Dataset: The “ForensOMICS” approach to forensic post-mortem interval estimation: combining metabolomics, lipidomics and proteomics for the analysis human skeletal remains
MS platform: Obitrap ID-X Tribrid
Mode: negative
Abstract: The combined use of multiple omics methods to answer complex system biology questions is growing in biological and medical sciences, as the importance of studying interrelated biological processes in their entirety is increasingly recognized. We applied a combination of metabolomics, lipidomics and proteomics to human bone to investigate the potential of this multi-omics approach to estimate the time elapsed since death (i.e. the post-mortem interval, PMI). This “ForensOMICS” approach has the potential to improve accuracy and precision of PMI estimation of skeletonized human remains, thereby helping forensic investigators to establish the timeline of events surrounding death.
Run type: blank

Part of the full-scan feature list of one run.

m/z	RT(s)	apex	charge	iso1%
1017.219	416	3.9e5	-	-
1021.216	417	5.2e4	-	-
488.322	422	5.3e4	-	-
684.337	422	6.8e4	-	-
530.368	423	1.7e5	-	-
517.298	423	1.2e5	-	-
535.384	425	5.4e4	-	-
455.248	425	1.3e5	-	-
380.271	425	7.1e4	-	-
569.334	425	1.1e5	-	-
570.337	430	5.1e4	-	-
649.371	430	6.4e4	-	-
600.373	433	4.9e4	-	-
648.368	436	1.1e5	-	-
607.456	436	6.8e4	1	43
660.399	441	7.3e4	-	-
650.367	445	6.4e4	-	-
531.371	447	7.4e4	-	-
726.384	448	1.1e5	-	-
658.397	448	3.8e5	1	46
616.350	448	2.0e5	-	-
789.473	448	5.0e4	-	-
519.405	450	4.2e4	-	-
688.390	451	9.4e4	-	-
1213.245	454	7.9e4	1	115
1099.268	455	1.0e6	1	103
1091.238	455	3.9e5	1	81
1167.254	455	1.2e5	-	-
1217.244	455	4.3e4	1	74
1089.239	455	3.1e5	1	104
1116.257	455	2.7e5	1	92
1168.255	455	9.7e4	1	108
1216.244	455	6.2e4	-	-
764.453	461	5.3e4	-	-
582.508	462	7.1e4	1	51
572.479	463	4.9e4	1	58
606.322	463	5.8e4	-	-
544.311	465	1.4e5	-	-
873.607	465	9.8e4	-	-
832.563	465	5.9e4	-	-
519.389	467	5.2e4	-	-
686.427	467	7.8e4	-	-
799.426	467	4.9e4	-	-
747.427	468	6.0e4	-	-
643.374	468	5.7e4	-	-
780.564	468	5.6e4	-	-
689.392	468	5.1e4	-	-
559.344	470	3.7e5	1	38
792.857	472	4.1e4	-	-
709.361	472	6.7e4	-	-
448.848	474	5.1e4	-	-
642.376	478	1.1e5	-	-
724.870	478	6.7e4	-	-
494.359	481	1.1e5	-	-
799.426	481	6.2e4	-	-
722.406	483	6.9e4	-	-
1173.286	487	8.5e5	1	104
1163.257	487	2.6e5	1	104
1165.256	487	3.7e5	1	77
1190.275	487	1.8e5	1	106
1180.281	488	4.2e4	-	-
484.328	490	5.7e4	-	-
599.316	493	1.1e5	-	-
563.339	493	2.2e5	1	52
641.374	493	2.1e5	-	-
609.344	493	1.2e5	1	44
798.423	493	8.1e4	-	-
601.314	493	5.7e4	1	52
600.319	494	5.3e4	-	-
730.437	497	3.8e5	-	-
473.398	497	6.5e4	-	-
840.470	497	9.2e4	-	-
782.828	501	4.6e4	-	-
732.438	502	1.2e5	-	-
775.485	503	5.3e4	-	-
731.439	505	2.3e5	-	-
684.423	505	1.5e5	-	-
631.345	505	5.1e4	-	-
482.331	506	1.4e5	-	-
720.408	506	1.2e5	-	-
526.865	507	4.5e4	-	-
774.485	507	1.2e5	-	-
764.453	510	7.8e4	-	-
733.438	510	4.5e4	-	-
685.422	513	7.6e4	-	-
1237.275	514	2.0e5	1	81
683.421	518	2.5e5	-	-
721.410	518	7.8e4	-	-
532.864	519	4.3e4	-	-
772.483	524	3.6e5	-	-
841.472	525	5.9e4	-	-
773.485	527	2.3e5	-	-
763.457	530	6.7e4	-	-
751.408	532	8.0e4	-	-
713.413	532	6.3e4	-	-
762.455	532	1.2e5	-	-
673.392	540	6.4e4	1	61
752.410	542	5.3e4	-	-
858.573	545	5.3e4	-	-
827.509	545	4.5e4	-	-
751.499	548	4.7e4	-	-
441.279	549	4.1e4	-	-
640.623	549	4.7e4	1	53
692.537	549	3.4e5	-	-
682.508	553	7.6e4	-	-
693.537	557	1.2e5	-	-
684.337	561	5.1e4	-	-
840.563	565	1.2e5	-	-
683.504	565	6.4e4	-	-
759.522	565	1.5e5	-	-
527.445	566	1.8e6	1	35
691.534	570	7.0e5	-	-
681.506	570	1.4e5	-	-
760.524	570	8.4e4	-	-
830.535	571	7.0e4	-	-
841.564	573	8.5e4	-	-
534.282	574	4.7e4	-	-
947.650	579	4.3e4	-	-
717.566	581	4.3e4	-	-
527.288	581	4.1e4	-	-
719.566	584	6.7e4	-	-
930.612	584	6.6e4	-	-
904.604	586	4.6e4	-	-
733.582	588	7.4e4	-	-
931.615	588	5.1e4	-	-
756.462	595	1.2e5	-	-
498.914	596	4.5e4	-	-
755.460	596	1.6e5	-	-
878.554	599	6.0e4	-	-
734.585	612	5.7e4	-	-
802.584	613	8.2e4	-	-
757.461	613	6.0e4	-	-
877.552	614	8.9e4	-	-
694.633	626	5.7e4	-	-
824.542	626	5.4e4	-	-
973.662	628	8.4e4	-	-
764.576	629	9.8e5	-	-
780.564	629	1.2e5	-	-
823.540	629	9.2e4	-	-
921.597	629	5.4e4	-	-
430.926	629	4.6e4	-	-
677.549	631	4.6e4	-	-
913.604	635	1.3e5	-	-
833.563	635	1.1e5	-	-
972.659	635	1.2e5	-	-
883.598	636	5.2e4	-	-
957.647	636	6.8e4	-	-
867.589	636	6.6e4	-	-
803.589	636	6.0e4	-	-
974.662	636	5.1e4	-	-
1051.798	637	4.2e4	-	-
962.631	637	5.4e4	-	-
767.574	637	4.4e4	-	-
781.570	637	9.0e4	-	-
766.576	638	1.4e5	-	-
832.563	638	2.2e5	-	-
754.548	639	3.0e5	-	-
798.508	639	5.8e4	-	-
912.603	640	1.8e5	-	-
763.574	640	1.6e6	-	-
753.545	640	5.4e5	-	-
765.576	640	4.2e5	-	-
755.544	640	2.9e5	1	47
920.598	640	8.2e4	-	-
831.561	640	3.7e5	-	-
797.506	644	9.6e4	-	-
902.574	648	6.2e4	-	-
914.603	649	7.8e4	-	-
876.612	650	5.4e4	-	-
759.612	652	6.3e4	-	-
954.649	655	2.5e5	-	-
777.590	656	5.6e4	-	-
866.589	662	1.4e5	-	-
944.621	666	9.5e4	-	-
865.586	666	2.0e5	-	-
795.592	667	7.8e5	-	-
1046.701	667	4.4e4	-	-
822.611	668	1.7e5	-	-
845.634	668	7.0e4	1	51
856.560	669	4.9e4	-	-
919.597	670	9.6e4	-	-
955.649	670	2.2e5	-	-
835.652	670	4.9e4	-	-
824.619	671	5.5e4	-	-
857.557	671	4.5e4	-	-
844.631	671	1.2e5	-	-
798.592	671	2.2e5	1	42
808.624	671	2.1e5	1	29
793.608	672	4.2e4	-	-
796.594	672	4.5e5	-	-
874.611	672	3.2e5	-	-
933.573	673	5.4e4	-	-
873.608	676	4.9e5	-	-
875.611	676	1.6e5	-	-
791.605	676	1.4e5	1	69
956.648	676	1.3e5	-	-
1044.699	676	8.7e4	-	-
805.621	676	2.3e6	1	60
797.591	678	4.1e5	-	-
855.558	678	7.0e4	-	-
863.578	678	4.6e4	-	-
908.640	678	4.6e4	-	-
823.617	681	1.3e5	-	-
941.594	684	4.3e4	-	-
839.612	685	4.3e4	-	-
1034.676	695	5.5e4	-	-
991.637	698	6.8e4	-	-
1045.701	702	7.0e4	-	-
1035.676	702	4.2e4	-	-
828.585	705	9.6e4	-	-
999.687	706	4.4e4	-	-
1027.686	707	4.3e4	-	-
847.667	709	9.1e4	-	-
837.615	709	3.1e5	-	-
895.579	709	6.7e4	1	71
1086.746	709	5.8e4	-	-
834.654	714	1.2e5	-	-
833.652	717	1.8e5	-	-
852.603	717	6.3e4	-	-
905.602	724	5.3e4	-	-
825.584	725	2.3e5	-	-
827.584	725	1.5e5	-	-
903.599	725	1.2e5	-	-
826.587	730	1.5e5	-	-
998.686	732	6.0e4	-	-
835.613	732	9.4e5	1	66
838.615	732	1.3e5	-	-
904.602	732	8.9e4	-	-
992.639	732	5.8e4	-	-
1087.748	736	5.4e4	-	-
997.683	736	7.5e4	-	-
853.606	736	4.1e4	1	67
946.648	741	2.1e5	-	-
849.628	741	4.3e4	-	-
948.649	746	4.6e4	-	-
940.628	747	4.7e4	-	-
1053.881	747	4.2e5	1	85
938.628	750	1.5e5	-	-
848.670	751	6.6e4	-	-
831.653	751	6.3e4	-	-
939.627	751	8.5e4	-	-
894.650	752	1.3e5	-	-
916.670	752	8.0e4	1	85
868.633	752	4.0e5	-	-
1027.686	752	4.7e4	-	-
1026.689	754	5.0e4	-	-
937.626	757	2.0e5	-	-
869.630	760	3.7e5	1	56
947.648	761	1.1e5	-	-
879.662	761	8.9e5	-	-
867.631	761	5.6e5	-	-
945.646	761	2.9e5	-	-
832.655	761	4.5e4	-	-
895.653	762	9.7e4	-	-
880.662	765	3.4e5	1	34
896.653	768	6.3e4	-	-
877.660	768	2.4e6	1	70
905.691	768	4.8e4	-	-
871.631	772	9.6e4	-	-
1005.795	772	7.4e4	-	-
1006.798	773	5.8e4	-	-
958.716	774	5.4e4	-	-
980.675	785	1.3e5	-	-
1068.736	785	4.1e4	-	-
936.696	786	9.6e4	-	-
981.674	786	8.0e4	-	-
910.680	787	2.9e5	1	91
979.672	789	1.6e5	-	-
1056.776	792	5.5e4	-	-
909.678	792	3.6e5	-	-
987.693	793	1.7e5	-	-
1070.729	795	4.6e4	-	-
982.675	796	4.2e4	-	-
913.678	797	6.8e4	-	-
912.678	802	1.5e5	-	-
873.700	802	4.2e4	-	-
1069.730	802	5.4e4	-	-
937.700	805	7.5e4	-	-
923.709	807	9.2e4	-	-
921.709	811	6.7e5	1	46
988.696	811	1.3e5	-	-
919.706	812	1.7e6	1	75
989.695	814	7.0e4	-	-
1078.837	820	7.2e4	-	-
1079.838	823	4.8e4	1	56
978.760	826	1.9e5	-	-
1077.834	826	8.9e4	-	-
989.790	827	1.5e5	-	-
1226.864	827	4.3e4	-	-
981.759	831	4.3e4	-	-
990.791	834	6.8e4	-	-
987.786	835	3.8e5	-	-
979.758	837	1.7e5	1	58
988.789	838	3.1e5	-	-
977.758	841	2.5e5	-	-
1055.774	846	7.3e4	-	-
